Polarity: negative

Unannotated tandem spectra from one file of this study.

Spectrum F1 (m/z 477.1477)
(442.134 3), (387.305 8), (305.885 5), (203.052 12), (202.183 5)
(135.029 100), (130.093 7)

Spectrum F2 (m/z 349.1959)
(267.066 11), (234.073 19), (232.736 11), (221.119 15), (219.106 17)
(201.084 14), (187.134 15), (187.027 17), (179.076 13), (165.126 88)
(165.104 23), (155.150 19), (141.126 100), (132.027 21)

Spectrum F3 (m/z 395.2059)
(306.076 5), (298.056 7), (284.029 5), (283.131 5), (283.046 6)
(273.147 14), (268.037 6), (255.143 6), (233.110 100), (231.957 5)
(231.113 22), (229.143 8), (223.178 9), (221.121 13), (215.098 13)
(211.132 63), (211.044 5), (207.100 6), (205.162 36), (205.133 6)
(203.141 13), (203.108 8), (201.093 11), (193.118 11), (193.085 28)
(191.118 6), (187.116 10), (183.137 66), (181.133 18), (176.121 6)
(172.148 13), (171.106 62), (165.124 56), (137.097 7), (109.072 5)
(107.054 5)

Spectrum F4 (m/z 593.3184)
(449.277 100), (431.263 36), (413.252 4), (329.240 6), (300.037 3)
(287.224 96), (269.214 8), (241.217 3), (125.024 10), (121.032 17)
(101.023 2)

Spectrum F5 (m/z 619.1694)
(299.059 40), (298.041 8), (283.026 100), (255.032 22), (227.122 17)
(209.114 6), (205.057 18), (203.035 13), (183.145 78), (180.112 10)
(173.068 9), (171.110 15), (165.129 14), (146.094 8), (139.037 18)
(121.028 60), (101.032 8)

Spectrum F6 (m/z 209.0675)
(196.139 100)

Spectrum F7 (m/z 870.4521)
(651.159 7), (314.043 100), (299.019 28), (271.022 4), (165.019 2)

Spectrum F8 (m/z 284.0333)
(268.045 5), (255.024 36), (240.086 4), (239.040 11), (227.035 87)
(226.040 13), (223.041 5), (211.043 100), (210.034 29), (199.039 42)
(198.038 18), (197.025 9), (195.049 22), (185.024 8), (183.048 74)
(182.038 53), (171.051 43), (169.036 9), (167.054 17), (159.043 4)
(157.027 22), (155.051 19), (154.047 21), (153.035 5), (150.040 14)
(148.019 47), (147.045 5), (146.036 8), (143.050 13), (141.036 10)
(136.025 4), (131.058 4), (127.057 9), (120.022 7), (117.041 6)
(113.038 4)

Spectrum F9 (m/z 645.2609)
(490.172 6), (489.158 5), (465.177 5), (448.158 11), (445.165 51)
(430.139 100), (427.168 10), (416.167 33), (414.150 32), (412.126 17)
(402.120 9), (400.136 6), (398.156 41), (397.118 5), (390.154 10)
(387.157 14), (386.116 10), (385.142 7), (384.127 6), (381.168 21)
(372.122 15), (371.140 6), (370.149 6), (368.113 8), (357.154 31)
(342.150 5), (328.138 5), (306.113 5), (298.074 24), (291.112 9)
(289.111 11), (276.100 5), (267.115 5), (265.983 5), (205.126 6)
(152.075 6)

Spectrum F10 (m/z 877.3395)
(617.155 4), (575.155 2), (443.101 2), (321.039 22), (298.049 100)
(283.025 22), (255.032 2), (165.021 2)

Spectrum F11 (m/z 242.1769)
(179.064 100)

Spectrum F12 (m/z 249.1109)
(201.093 5), (199.079 13), (195.901 28), (182.078 7), (181.123 100)
(163.114 9), (148.983 13), (127.073 22)

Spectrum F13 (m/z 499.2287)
(283.025 39), (255.029 23), (249.108 16), (227.031 8), (223.162 12)
(205.121 100), (203.107 80), (201.090 27), (183.139 26), (181.120 12)
(175.067 8), (162.006 6), (151.074 4), (113.066 12)

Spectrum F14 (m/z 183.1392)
(174.692 100), (130.616 52)

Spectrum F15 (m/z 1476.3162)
(693.418 18), (651.408 30), (633.398 100), (489.357 9), (471.349 2)

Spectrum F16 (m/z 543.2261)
(299.030 2), (298.063 3), (297.159 3), (295.146 4), (283.022 23)
(267.150 2), (255.033 11), (251.154 2), (227.035 2), (212.094 6)
(203.083 100), (186.062 3), (172.100 4), (168.101 6), (167.125 4)
(166.089 10), (159.094 23), (157.077 3), (152.075 7), (150.094 7)
(142.068 21), (130.066 5), (116.050 40), (111.081 5)

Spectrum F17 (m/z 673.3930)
(497.229 2), (471.187 4), (355.209 3), (329.151 4), (315.051 7)
(314.035 4), (300.029 100), (299.032 6), (283.029 9), (271.025 35)
(256.124 9), (255.115 4), (255.030 20), (254.038 6), (243.030 13)
(241.097 25), (227.037 3), (226.022 2), (217.139 3), (192.003 3)
(178.982 4), (163.006 2), (151.002 10), (137.102 2)

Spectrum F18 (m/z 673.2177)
(497.229 2), (471.187 4), (355.209 3), (329.151 4), (315.051 7)
(314.035 4), (300.029 100), (299.032 6), (283.029 9), (271.025 35)
(256.124 9), (255.115 4), (255.030 20), (254.038 6), (243.030 13)
(241.097 25), (227.037 3), (226.022 2), (217.139 3), (192.003 3)
(178.982 4), (163.006 2), (151.002 10), (137.102 2)

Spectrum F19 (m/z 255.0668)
(135.019 4), (119.051 100)

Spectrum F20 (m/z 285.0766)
(227.042 17), (224.055 20), (215.085 26), (195.043 16), (183.043 17)
(171.051 28), (161.028 26), (156.064 39), (147.050 12), (135.049 100)
(134.040 31), (121.029 20), (115.066 30), (108.021 17)

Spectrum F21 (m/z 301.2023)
(221.186 100), (212.061 62), (188.098 80), (159.085 100)

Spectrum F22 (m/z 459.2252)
(310.100 46), (283.024 54), (281.051 67), (277.184 28), (271.026 100)
(267.081 74), (255.033 64), (241.016 36), (215.183 62), (165.142 43)
(125.023 100), (119.043 36), (101.032 52)

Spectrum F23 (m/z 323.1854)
(277.193 18), (269.118 13), (237.191 9), (209.189 15), (207.175 9)
(201.117 6), (183.023 11), (171.108 44), (141.122 18), (141.094 10)
(135.088 8), (127.121 15), (126.085 9), (116.072 100)

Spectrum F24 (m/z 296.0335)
(283.014 13), (239.024 49), (238.025 31), (227.029 16), (223.046 16)
(211.040 100), (210.002 44), (209.031 30), (195.040 92), (184.058 37)
(182.040 41), (169.048 17), (167.052 81), (165.031 15), (155.049 45)
(154.042 22), (141.031 40), (139.052 17), (121.029 28), (120.027 25)

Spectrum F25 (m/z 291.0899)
(275.096 19), (172.059 12), (160.037 15), (157.035 20), (136.060 17)
(130.089 100), (123.040 14), (115.021 53), (113.038 36)

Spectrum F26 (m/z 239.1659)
(225.335 63), (199.061 100), (148.101 57), (140.522 67)

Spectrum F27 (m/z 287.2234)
(287.226 100), (285.210 50), (275.262 16), (273.791 12), (267.715 27)
(258.187 30), (256.745 26), (256.144 15), (254.761 32), (242.221 24)
(241.217 22), (239.199 15), (222.936 28), (221.198 32), (217.810 19)
(211.214 56), (209.165 26), (199.085 22), (198.156 46), (187.791 25)
(185.125 40), (174.041 29), (171.094 12), (170.870 19), (155.143 34)
(141.130 72), (135.922 12), (133.112 28), (127.111 54), (125.097 45)
(123.075 54), (113.102 85), (111.080 50)

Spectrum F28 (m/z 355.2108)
(325.114 9), (309.086 8), (298.147 16), (287.223 100), (285.204 29)
(281.096 7), (278.065 8), (269.209 29), (267.114 28), (265.101 26)
(264.052 6), (261.179 9), (260.096 10), (259.268 17), (252.217 15)
(250.942 7), (250.078 38), (243.137 23), (241.217 16), (238.111 13)
(237.069 27), (235.062 11), (234.156 7), (223.094 26), (209.203 23)
(208.074 21), (180.030 9), (146.869 12), (143.123 10), (141.122 8)
(125.106 12), (107.866 12), (106.070 8)

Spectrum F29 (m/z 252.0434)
(223.039 25), (195.047 100), (180.058 4), (167.053 35), (142.046 2)
(135.008 3), (132.018 9)

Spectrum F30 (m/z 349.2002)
(296.249 27), (267.080 28), (261.149 21), (260.141 22), (233.125 24)
(221.010 31), (219.101 39), (218.138 47), (217.122 18), (215.102 100)
(213.138 40), (205.162 23), (201.093 25), (197.131 26), (195.136 84)
(193.167 33), (191.145 28), (185.099 18), (181.126 19), (175.109 18)
(173.094 36), (169.129 18), (153.134 24), (151.118 22), (149.139 26)
(146.121 18), (133.109 32), (131.057 38), (127.999 23), (117.037 24)
(116.073 34), (112.098 31)

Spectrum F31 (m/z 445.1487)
(342.927 32), (304.954 81), (278.766 66), (190.795 100), (115.977 92)
(105.022 44)

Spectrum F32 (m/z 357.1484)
(326.132 92), (325.127 80), (295.089 62), (286.213 47), (278.080 40)
(267.117 67), (266.103 49), (264.979 100), (264.071 68), (263.044 33)
(250.067 90), (249.071 46), (238.109 51), (237.105 42), (236.063 95)
(235.052 42), (221.144 84), (207.064 49), (179.076 61), (161.079 61)
(121.028 46)

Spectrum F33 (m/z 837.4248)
(797.477 6), (794.354 17), (793.340 20), (775.373 16), (774.379 10)
(757.343 9), (752.345 9), (751.371 8), (734.315 19), (733.330 23)
(715.318 8), (711.428 11), (706.868 7), (704.387 6), (703.346 6)
(701.331 9), (635.399 22), (634.200 9), (617.782 6), (616.301 6)
(602.264 5), (574.303 7), (416.206 6), (359.965 15), (298.048 7)
(283.033 7), (259.974 7), (217.075 8), (186.085 6), (158.944 7)
(140.913 30), (118.924 12), (118.010 20), (116.930 100), (113.030 32)
(100.936 16)

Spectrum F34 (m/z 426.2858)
(323.199 9), (239.043 13), (227.173 10), (196.035 12), (183.089 17)
(176.132 10), (174.064 11), (116.928 11), (116.072 100)

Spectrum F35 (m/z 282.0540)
(239.036 14), (238.995 6), (238.047 20), (238.026 15), (223.053 5)
(211.045 11), (210.032 80), (202.155 2), (195.045 100), (193.786 3)
(183.049 36), (182.035 47), (169.028 2), (167.051 96), (166.045 7)
(166.003 2), (165.033 5), (155.051 25), (154.042 77), (153.035 3)
(145.035 4), (143.050 9), (141.032 26), (140.036 2), (139.057 18)
(138.045 6), (132.022 9), (129.031 3), (128.068 3), (117.040 16)

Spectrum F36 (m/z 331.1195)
(285.047 100), (273.093 64), (242.065 30), (224.051 51), (217.062 43)
(182.039 52), (171.053 48), (159.046 60)

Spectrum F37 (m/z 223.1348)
(149.011 100)

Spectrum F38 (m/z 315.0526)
(268.037 21), (256.036 100), (247.166 38), (243.025 25), (227.043 63)
(199.033 17), (183.042 19), (166.035 25), (165.020 25), (150.000 31)
(148.015 40), (122.001 26), (121.025 47)

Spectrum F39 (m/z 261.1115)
(212.998 39), (159.082 41), (144.621 39), (115.930 100)

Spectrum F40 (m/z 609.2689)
(574.393 10), (564.429 13), (421.218 6), (363.193 13), (355.135 11)
(338.252 10), (315.042 22), (313.074 8), (299.066 14), (297.054 28)
(293.213 51), (275.214 31), (249.193 15), (241.013 100), (225.158 8)
(223.137 14), (217.128 16), (211.127 9), (198.095 11), (195.139 18)
(183.139 20), (171.102 14), (163.039 47), (152.995 85), (145.032 43)
(137.023 8), (119.053 96), (117.038 20), (101.027 11)
